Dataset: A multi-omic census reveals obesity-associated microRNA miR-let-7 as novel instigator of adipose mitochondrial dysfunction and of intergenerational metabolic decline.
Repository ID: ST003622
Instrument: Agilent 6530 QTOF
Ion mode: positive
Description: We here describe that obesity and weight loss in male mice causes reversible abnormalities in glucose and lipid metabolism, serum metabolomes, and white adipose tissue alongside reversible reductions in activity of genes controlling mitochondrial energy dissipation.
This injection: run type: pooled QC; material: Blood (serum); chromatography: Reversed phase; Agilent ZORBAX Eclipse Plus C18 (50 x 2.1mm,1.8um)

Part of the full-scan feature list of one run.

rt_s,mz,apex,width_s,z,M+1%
420,267.172,2.0e5,2,1,13
420,289.154,5.6e4,2,1,13
420,98.984,4.9e4,2,-,-
420,211.109,4.3e4,2,1,9
420,533.335,2.0e4,1,1,28
420,155.046,1.8e4,2,1,5
420,368.423,1.3e4,3,1,27
420,312.230,6.6e3,2,-,-
422,243.136,6.0e3,2,-,-
428,496.340,2.8e4,6,1,29
428,104.107,2.7e4,10,1,8
428,518.322,1.4e4,6,1,30
430,335.220,5.8e3,4,1,22
435,383.205,1.6e5,2,1,19
435,361.222,5.5e4,2,1,18
435,399.179,2.6e4,2,1,23
435,378.249,1.9e4,2,1,26
435,743.419,6.4e3,2,1,43
435,259.157,4.9e3,2,1,20
437,144.982,6.8e4,5,1,5
437,103.956,1.7e4,9,-,-
437,105.954,7.2e3,6,1,7
437,102.127,9.8e3,71,-,-
438,279.158,1.2e4,3,1,21
438,279.160,1.2e4,3,1,20
438,205.086,4.6e3,2,1,12
440,233.193,5.0e3,2,1,17
441,421.321,9.1e3,22,1,17
443,442.301,8.0e3,37,-,-
445,441.297,2.7e4,40,-,-
446,419.315,2.1e5,27,1,29
450,766.534,1.3e4,2,-,-
450,326.379,1.1e4,2,-,-
450,442.302,7.0e3,2,-,-
451,722.500,1.1e4,3,1,54
452,678.472,1.1e4,4,1,41
453,425.211,1.5e4,2,1,24
453,403.228,9.0e3,2,1,23
453,634.447,7.8e3,4,1,40
454,590.424,6.4e3,3,1,37
456,458.341,4.3e3,2,1,32
465,899.434,7.9e3,3,1,52
465,894.479,4.7e3,4,1,54
470,433.329,5.4e3,52,-,-
473,398.230,7.2e3,2,1,34
478,326.376,1.3e4,30,1,29
478,457.270,5.8e3,31,-,-
478,512.411,4.6e3,3,1,32
479,341.263,7.5e3,3,1,27
479,468.389,7.5e3,3,1,27
479,385.291,6.8e3,2,1,22
480,336.310,1.9e4,2,1,20
480,341.266,7.2e3,3,1,28
480,363.310,5.8e3,2,1,29
480,380.335,1.8e4,3,1,25
480,424.360,1.2e4,3,1,30
480,319.282,8.7e3,3,1,24
480,420.316,1.2e5,29,1,17
481,149.022,1.4e4,8,1,9
481,293.173,6.2e3,7,1,21
481,127.147,9.7e3,9,-,-
481,433.331,9.5e3,4,1,30
481,419.314,4.2e5,31,1,29
481,100.076,3.3e4,101,1,7
481,433.327,8.5e3,15,-,-
481,71.086,5.2e3,10,-,-
482,275.162,8.5e3,10,1,20
490,226.950,1.1e4,6,-,-
491,90.976,1.0e4,5,-,-
492,441.294,5.6e4,12,1,30
492,243.940,4.7e3,2,-,-
493,107.966,3.0e4,2,-,-
493,859.597,1.1e4,8,1,57
493,192.942,4.8e3,2,-,-
494,64.016,6.7e4,8,1,4
494,158.963,1.2e4,5,-,-
494,217.104,6.2e3,2,1,10
494,80.948,8.8e3,2,-,-
494,216.921,6.5e3,2,-,-
495,311.123,9.4e3,2,-,-
495,90.977,2.6e4,4,-,-
495,294.938,6.1e3,7,-,-
496,226.951,4.2e4,5,1,4
496,498.901,1.0e4,4,-,-
496,566.887,9.5e3,4,-,-
496,838.834,7.4e3,3,1,13
496,770.849,6.9e3,4,1,13
496,974.808,5.4e3,3,-,-
496,1042.795,4.8e3,3,1,18
496,906.824,5.4e3,3,1,18
497,430.914,1.2e4,4,1,10
497,362.926,1.1e4,6,-,-
498,357.148,1.1e4,3,1,20
498,425.135,5.6e3,3,1,20
499,922.010,2.5e4,4,1,21
500,371.163,6.2e3,2,1,20
501,406.204,5.8e3,2,1,35
501,228.269,1.2e4,2,1,20
501,340.358,5.1e3,2,1,33
502,256.300,1.3e4,2,-,-
